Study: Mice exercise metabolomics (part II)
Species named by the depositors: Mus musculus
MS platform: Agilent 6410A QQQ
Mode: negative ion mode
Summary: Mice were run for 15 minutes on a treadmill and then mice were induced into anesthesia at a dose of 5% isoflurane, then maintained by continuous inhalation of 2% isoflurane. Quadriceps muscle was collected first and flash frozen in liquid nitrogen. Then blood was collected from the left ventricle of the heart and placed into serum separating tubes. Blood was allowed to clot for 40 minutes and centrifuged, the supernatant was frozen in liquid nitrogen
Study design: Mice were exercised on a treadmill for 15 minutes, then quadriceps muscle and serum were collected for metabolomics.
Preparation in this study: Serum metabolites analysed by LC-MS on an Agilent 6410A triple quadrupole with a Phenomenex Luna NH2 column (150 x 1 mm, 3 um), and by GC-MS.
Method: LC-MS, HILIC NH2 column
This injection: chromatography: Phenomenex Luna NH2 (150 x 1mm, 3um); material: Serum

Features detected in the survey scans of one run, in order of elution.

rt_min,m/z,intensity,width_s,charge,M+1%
23.19,380.910,1.1e3,28,-,-
23.19,439.874,7.4e2,8,-,-
23.20,352.862,1.1e3,75,-,-
23.22,335.907,1.9e3,26,-,-
23.22,365.891,7.2e2,26,-,-
23.25,173.961,2.0e3,12,-,-
23.25,196.907,9.9e2,5,-,-
23.25,285.099,7.9e2,8,-,-
23.25,212.933,6.6e2,14,-,-
23.27,257.823,1.1e3,15,-,-
23.27,255.828,1.1e3,30,-,-
23.27,191.022,8.9e2,11,-,-
23.27,219.850,8.4e2,21,-,-
23.29,259.924,2.0e3,13,-,-
23.29,272.886,1.6e3,13,-,-
23.29,195.812,1.4e3,12,-,-
23.29,249.042,1.2e3,11,-,-
23.29,274.887,1.2e3,22,-,-
23.29,116.966,1.1e3,10,-,-
23.29,261.060,9.7e2,10,-,-
23.29,299.825,9.4e2,30,-,-
23.29,115.079,7.3e2,12,-,-
23.29,412.828,7.2e2,23,-,-
23.29,475.841,7.2e2,11,-,-
23.29,177.045,7.1e2,23,-,-
23.29,211.933,7.1e2,12,-,-
23.30,283.269,1.5e3,13,-,-
23.30,194.909,1.1e3,13,-,-
23.30,806.988,8.1e2,159,-,-
23.30,350.866,6.6e2,8,-,-
23.32,287.916,2.0e3,12,-,-
23.32,260.924,1.3e3,29,-,-
23.32,157.129,1.3e3,25,-,-
23.32,331.921,1.1e3,13,-,-
23.32,193.060,9.1e2,26,-,-
23.34,338.899,1.7e3,9,-,-
23.34,198.957,1.2e3,13,-,-
23.34,487.284,8.7e2,80,-,-
23.35,297.824,1.4e3,12,-,-
23.37,214.919,1.8e3,19,-,-
23.37,209.940,1.7e3,12,-,-
23.37,176.049,1.4e3,12,-,-
23.37,306.080,9.8e2,12,-,-
23.37,230.922,8.6e2,19,-,-
23.37,152.942,6.9e2,38,-,-
23.39,372.975,9.2e2,19,-,-
23.39,329.924,7.8e2,5,-,-
23.39,59.017,6.5e2,12,-,-
23.40,332.918,2.0e3,13,-,-
23.40,395.872,1.0e3,36,-,-
23.40,503.277,8.8e2,13,-,-
23.42,156.951,1.1e3,17,-,-
23.42,439.877,7.4e2,6,-,-
23.44,257.932,2.0e3,11,-,-
23.44,397.872,1.1e3,11,-,-
23.44,285.106,8.7e2,12,-,-
23.45,370.870,9.6e2,24,-,-
23.45,143.112,7.1e2,17,-,-
23.47,208.077,9.3e2,17,-,-
23.47,433.301,6.9e2,16,-,-
23.49,289.917,8.3e2,27,-,-
23.49,318.895,7.5e2,9,-,-
23.52,193.057,9.0e2,38,-,-
23.54,380.904,1.0e3,7,-,-
23.55,338.897,1.7e3,7,-,-
23.55,297.826,1.4e3,8,-,-
23.55,261.058,1.3e3,9,-,-
23.55,414.878,1.3e3,58,1,29
23.55,276.933,1.2e3,7,-,-
23.55,334.148,6.7e2,12,-,-
23.57,332.919,2.0e3,121,1,23
23.57,196.906,1.2e3,8,-,-
23.57,248.974,9.9e2,7,-,-
23.59,329.926,1.1e3,57,-,-
23.59,274.890,1.0e3,7,-,-
23.59,194.910,9.0e2,9,-,-
23.59,209.068,7.0e2,8,-,-
23.60,314.912,2.0e3,7,-,-
23.60,325.026,8.0e2,9,-,-
23.62,160.849,1.2e3,6,-,-
23.62,350.859,8.2e2,6,-,-
23.62,365.891,6.9e2,9,-,-
23.64,397.867,1.3e3,60,-,-
23.65,299.823,1.0e3,36,-,-
23.65,59.017,8.5e2,22,-,-
23.65,219.847,7.8e2,8,-,-
23.65,191.022,7.5e2,13,-,-
23.65,489.277,6.8e2,31,-,-
23.65,115.082,6.6e2,11,-,-
23.67,338.904,1.5e3,9,-,-
23.67,372.975,1.0e3,77,-,-
23.67,230.922,8.4e2,7,-,-
23.69,880.023,7.5e2,98,-,-
23.70,283.268,1.5e3,29,-,-
23.70,208.075,1.1e3,20,-,-
23.70,289.912,9.7e2,14,-,-
23.75,156.949,1.2e3,19,-,-
23.75,260.923,1.2e3,16,-,-
23.75,157.128,1.1e3,22,-,-
23.75,380.913,9.8e2,15,-,-
23.75,370.870,8.8e2,7,-,-
23.75,199.808,8.5e2,18,-,-
23.77,195.814,1.2e3,26,-,-
23.79,176.049,1.4e3,42,-,-
23.79,350.867,6.5e2,8,-,-
23.80,314.908,2.0e3,11,-,-
23.80,209.937,1.6e3,34,-,-
23.80,290.905,9.1e2,6,-,-
23.80,209.068,8.0e2,7,-,-
23.82,162.842,1.2e3,37,-,-
23.82,157.125,1.1e3,9,-,-
23.84,456.836,1.1e3,116,-,-
23.84,442.869,9.6e2,36,-,-
23.84,705.995,7.3e2,34,-,-
23.85,219.849,1.1e3,29,-,-
23.87,261.062,9.9e2,11,-,-
23.87,365.891,7.0e2,23,-,-
23.89,197.811,1.5e3,37,-,-
23.89,398.866,9.2e2,18,-,-
23.90,299.829,8.3e2,14,-,-
23.90,290.912,7.2e2,4,-,-
23.92,274.884,1.2e3,23,-,-
23.92,293.896,8.8e2,44,-,-
23.94,311.916,1.6e3,12,-,-
23.94,332.923,1.5e3,11,-,-
23.94,473.845,7.1e2,13,-,-
23.95,331.921,1.3e3,40,-,-
23.99,475.845,9.7e2,64,-,-
24.00,272.888,1.8e3,36,-,-
24.00,195.817,1.3e3,19,-,-
24.00,289.918,7.1e2,9,-,-
24.02,230.921,1.1e3,25,-,-
24.02,186.978,7.3e2,21,-,-
24.04,397.871,1.5e3,7,-,-
24.04,195.813,1.3e3,6,-,-
24.04,325.021,7.8e2,24,-,-
24.04,152.942,7.1e2,21,-,-
24.04,208.073,7.0e2,6,-,-
24.04,233.062,6.6e2,11,-,-
24.05,198.959,1.5e3,31,-,-
24.05,268.902,6.6e2,8,-,-
24.09,314.906,1.9e3,8,-,-
24.09,313.908,1.5e3,8,-,-
24.09,534.811,1.2e3,69,-,-
24.09,257.820,1.2e3,12,-,-
24.10,395.875,1.1e3,24,-,-
24.12,214.917,1.8e3,58,-,-
24.12,276.933,1.5e3,27,-,-
24.12,395.870,1.3e3,33,-,-
24.14,143.116,7.0e2,18,-,-
24.15,155.951,1.6e3,95,-,-
24.15,257.823,1.1e3,9,-,-
24.15,414.876,1.0e3,12,-,-
24.15,208.079,8.0e2,16,-,-
24.19,518.859,1.4e3,12,-,-
24.19,329.933,9.7e2,12,-,-
24.19,230.927,7.0e2,10,-,-
24.20,259.924,2.0e3,11,-,-
24.20,366.892,1.4e3,69,-,-
24.20,285.104,8.9e2,15,-,-
24.20,503.280,8.0e2,26,-,-
24.22,289.914,1.2e3,40,-,-
24.24,370.878,1.1e3,10,-,-
24.24,261.059,1.0e3,7,-,-
24.24,116.967,9.8e2,55,-,-
24.25,311.912,1.7e3,27,-,-
24.25,248.976,1.2e3,61,-,-
24.25,325.024,1.1e3,10,-,-
24.27,332.923,1.6e3,11,-,-
24.27,276.937,1.2e3,10,-,-
24.29,209.939,1.6e3,16,-,-
24.29,198.956,1.2e3,12,-,-
24.29,255.825,1.2e3,28,-,-
24.29,442.867,9.8e2,10,-,-
24.29,412.827,8.4e2,35,-,-
24.29,306.079,7.3e2,34,-,-
24.29,211.936,6.7e2,14,-,-
24.30,257.828,1.0e3,10,-,-
24.30,194.945,8.6e2,10,-,-
24.32,500.840,8.8e2,59,-,-
24.32,193.057,8.5e2,15,-,-
24.34,249.045,1.6e3,17,-,-
24.34,997.013,8.5e2,136,-,-
24.35,272.892,1.6e3,11,-,-
24.35,390.879,7.4e2,10,-,-
24.37,134.898,6.7e2,9,-,-
24.39,379.911,8.1e2,6,-,-
24.39,476.844,7.6e2,67,-,-
24.40,274.886,1.2e3,67,-,-
24.40,199.809,9.8e2,30,-,-
24.40,290.911,7.4e2,16,-,-
24.42,272.888,1.7e3,45,-,-
24.42,366.890,1.3e3,17,-,-
24.42,219.850,8.3e2,15,-,-
24.44,474.849,1.9e3,18,-,-
24.44,397.871,1.7e3,7,-,-
24.44,197.814,1.2e3,9,-,-
24.44,276.938,1.1e3,4,-,-
24.44,194.911,1.0e3,8,-,-
24.44,350.867,8.2e2,53,-,-
24.44,193.063,8.2e2,19,-,-
24.45,311.919,1.5e3,7,-,-
24.45,208.077,1.1e3,8,-,-
24.45,318.896,8.6e2,12,-,-
24.49,160.846,1.3e3,67,-,-
24.49,260.928,1.3e3,10,-,-
24.49,318.890,9.7e2,65,-,-
24.49,143.115,9.1e2,21,-,-
24.50,332.924,1.5e3,6,-,-
24.50,329.932,9.0e2,5,-,-
24.50,476.851,7.2e2,9,-,-
24.52,313.917,1.5e3,7,-,-
24.54,325.026,8.7e2,15,-,-
24.54,299.824,7.7e2,19,-,-
24.55,518.853,1.3e3,133,-,-
24.55,285.106,1.1e3,20,-,-
24.55,380.910,1.1e3,55,-,-
24.55,230.923,1.0e3,21,-,-
24.59,116.965,9.4e2,21,-,-
24.59,211.938,6.8e2,11,-,-
24.60,283.269,1.4e3,48,-,-
24.62,293.898,9.5e2,14,-,-
24.62,329.927,9.4e2,14,-,-
24.62,552.822,7.2e2,126,-,-
24.65,338.900,1.8e3,102,-,-
24.65,259.926,1.7e3,46,-,-
24.65,248.978,1.2e3,6,-,-
24.65,177.048,6.8e2,10,-,-
24.67,261.059,1.2e3,18,-,-
24.67,352.862,9.5e2,22,-,-
24.70,331.924,1.2e3,24,-,-
24.72,414.879,1.2e3,34,-,-
24.72,297.827,1.2e3,31,-,-
24.72,366.889,1.2e3,14,-,-
24.72,156.952,9.3e2,9,-,-
24.72,211.935,8.8e2,24,-,-
24.72,230.919,8.1e2,9,-,-
24.72,177.044,6.7e2,15,-,-
24.75,395.870,1.4e3,63,-,-
24.75,318.894,1.1e3,8,-,-
24.77,261.059,1.1e3,7,-,-
24.77,294.893,8.7e2,53,-,-
24.77,257.821,8.7e2,8,-,-
24.79,214.920,1.8e3,37,-,-
24.79,196.911,1.3e3,19,-,-
24.79,194.942,8.0e2,6,-,-
24.80,209.939,1.7e3,52,-,-
24.80,208.074,1.2e3,18,-,-
24.82,197.813,1.7e3,20,-,-
24.82,157.127,1.4e3,65,-,-
24.82,198.960,1.3e3,20,-,-
24.82,365.892,6.8e2,5,-,-
24.84,186.978,9.2e2,47,-,-
24.84,143.112,9.1e2,28,-,-
24.85,162.846,1.1e3,11,-,-
24.85,293.894,8.2e2,22,-,-
24.85,325.024,7.6e2,14,-,-
24.85,233.068,6.5e2,7,-,-
24.87,290.910,9.1e2,14,-,-
24.89,160.846,1.2e3,25,-,-
24.89,299.823,9.0e2,12,-,-
24.90,196.907,1.6e3,22,-,-
24.90,194.909,1.2e3,19,-,-
24.92,285.104,1.2e3,17,-,-
24.94,261.063,1.2e3,17,-,-
24.94,380.908,1.2e3,22,-,-
24.94,193.058,9.4e2,22,-,-
24.94,473.848,7.1e2,41,-,-
24.95,230.921,1.1e3,21,-,-
24.95,248.978,9.8e2,15,-,-
24.95,212.933,7.2e2,21,-,-
24.97,475.846,1.1e3,65,-,-
24.97,370.871,1.0e3,73,-,-
24.97,257.825,9.9e2,17,-,-
24.99,259.924,1.7e3,12,-,-
24.99,289.914,8.8e2,5,-,-
24.99,536.814,7.3e2,17,-,-
24.99,219.847,7.0e2,10,-,-
24.99,350.861,7.0e2,12,-,-
25.00,219.852,1.0e3,13,-,-
25.02,199.809,9.6e2,18,-,-
25.02,209.073,6.8e2,20,-,-
25.02,171.145,6.8e2,52,-,-
25.04,287.915,1.9e3,13,-,-
25.05,249.043,1.7e3,26,-,-
25.05,176.050,1.5e3,28,-,-
25.05,352.860,9.5e2,16,-,-
25.05,476.844,6.6e2,27,-,-
25.07,397.869,1.6e3,33,-,-
25.07,248.975,1.4e3,9,-,-
25.07,152.945,7.9e2,8,-,-
25.07,535.811,6.6e2,124,-,-
25.09,255.827,1.2e3,47,-,-
25.09,162.843,1.2e3,36,-,-
25.09,517.856,7.7e2,73,-,-
25.09,456.832,7.4e2,13,-,-
25.10,311.911,1.7e3,6,-,-
25.10,198.957,1.5e3,15,-,-
25.10,195.814,1.3e3,29,-,-
25.10,318.890,8.9e2,19,-,-
25.10,191.022,7.8e2,21,-,-
25.12,157.124,9.3e2,6,-,-
25.12,290.907,9.3e2,23,-,-
25.12,325.024,7.6e2,16,-,-
25.12,379.911,7.1e2,36,-,-
25.15,439.879,9.6e2,108,-,-
25.15,294.895,7.3e2,11,-,-
25.15,221.848,6.9e2,8,-,-
25.17,208.077,9.3e2,23,-,-
25.19,155.952,1.8e3,12,-,-
25.19,197.810,1.8e3,24,-,-
25.19,211.937,6.9e2,6,-,-
25.20,967.002,2.1e3,294,-,-
25.20,272.891,1.5e3,4,-,-
25.20,116.966,9.4e2,13,-,-
25.20,500.841,7.9e2,70,-,-
25.22,366.893,1.6e3,90,-,-
25.22,156.949,1.2e3,33,-,-
25.22,380.909,1.0e3,12,-,-
25.22,1033.988,6.5e2,40,-,-
25.24,260.922,1.2e3,10,-,-
25.24,398.869,1.2e3,90,-,-
25.24,331.920,1.1e3,26,-,-
25.24,230.918,9.2e2,9,-,-
25.24,59.018,7.9e2,15,-,-
25.24,256.239,6.8e2,17,-,-
25.25,196.908,1.7e3,6,-,-
25.25,249.040,1.6e3,8,-,-
25.25,370.872,1.1e3,62,-,-
25.25,297.826,1.1e3,7,-,-
25.25,194.943,8.1e2,13,-,-
25.25,412.828,7.8e2,80,-,-
25.25,186.980,6.7e2,8,-,-
25.27,313.909,1.8e3,11,-,-
25.27,276.934,1.4e3,19,-,-
25.29,294.891,9.0e2,5,-,-
25.29,285.101,9.0e2,5,-,-
25.29,299.822,8.8e2,14,-,-
25.29,390.884,6.9e2,12,-,-
25.30,259.923,1.7e3,6,-,-
25.30,268.907,6.8e2,20,-,-
25.30,115.080,6.7e2,24,-,-
25.32,248.977,1.1e3,6,-,-
25.32,219.848,8.7e2,9,-,-
25.32,209.069,7.3e2,7,-,-
25.32,177.046,7.1e2,27,-,-
25.32,141.019,6.9e2,10,-,-
25.32,473.849,6.5e2,39,-,-
25.34,325.020,7.9e2,7,-,-
25.35,257.823,1.0e3,17,-,-
25.35,289.913,9.8e2,20,-,-
25.35,255.830,9.7e2,5,-,-
25.35,331.923,9.1e2,6,-,-
25.35,372.977,9.0e2,32,-,-
25.35,306.081,7.9e2,14,-,-
25.35,350.863,7.2e2,6,-,-
25.37,958.966,1.1e3,7,-,-
25.39,337.905,1.9e3,7,-,-
25.39,397.870,1.3e3,37,-,-
25.39,208.078,1.0e3,12,-,-
25.40,272.892,1.6e3,6,-,-
25.40,198.962,1.3e3,16,-,-
25.42,259.927,1.6e3,7,-,-
25.42,196.910,1.3e3,22,-,-
25.42,414.877,1.2e3,27,-,-
25.42,219.854,7.7e2,4,-,-
25.42,209.074,7.3e2,10,-,-
25.42,456.840,7.1e2,8,-,-
25.42,535.812,7.1e2,77,-,-
25.44,194.912,9.6e2,15,-,-
25.44,211.938,7.7e2,7,-,-
25.45,156.949,1.1e3,12,-,-
25.45,475.845,7.8e2,16,-,-
25.45,221.842,6.9e2,8,-,-
25.47,338.904,1.7e3,28,-,-
25.47,249.046,1.5e3,17,-,-
25.47,276.938,1.4e3,8,-,-
25.47,518.856,1.0e3,28,-,-
25.47,255.827,9.1e2,7,-,-
25.49,261.061,1.2e3,18,-,-
25.49,380.905,1.0e3,8,-,-
25.50,313.914,1.5e3,13,-,-
25.50,329.928,1.0e3,23,-,-
25.52,191.024,7.7e2,25,-,-
25.52,293.894,7.4e2,9,-,-
25.54,287.916,2.1e3,11,-,-
25.54,155.954,1.5e3,19,-,-
25.54,162.846,1.3e3,18,-,-
25.54,193.059,1.1e3,32,-,-
25.55,143.110,7.7e2,29,-,-
25.57,197.810,2.0e3,21,-,-
25.57,214.917,1.9e3,30,-,-
25.57,209.937,1.7e3,30,-,-
25.57,366.888,1.3e3,22,-,-
25.57,395.868,1.0e3,12,-,-
25.57,209.067,8.5e2,10,-,-
25.57,268.904,7.0e2,6,-,-
25.59,283.272,1.5e3,10,-,-
25.60,156.954,1.3e3,6,-,-
25.60,456.835,9.9e2,19,-,-
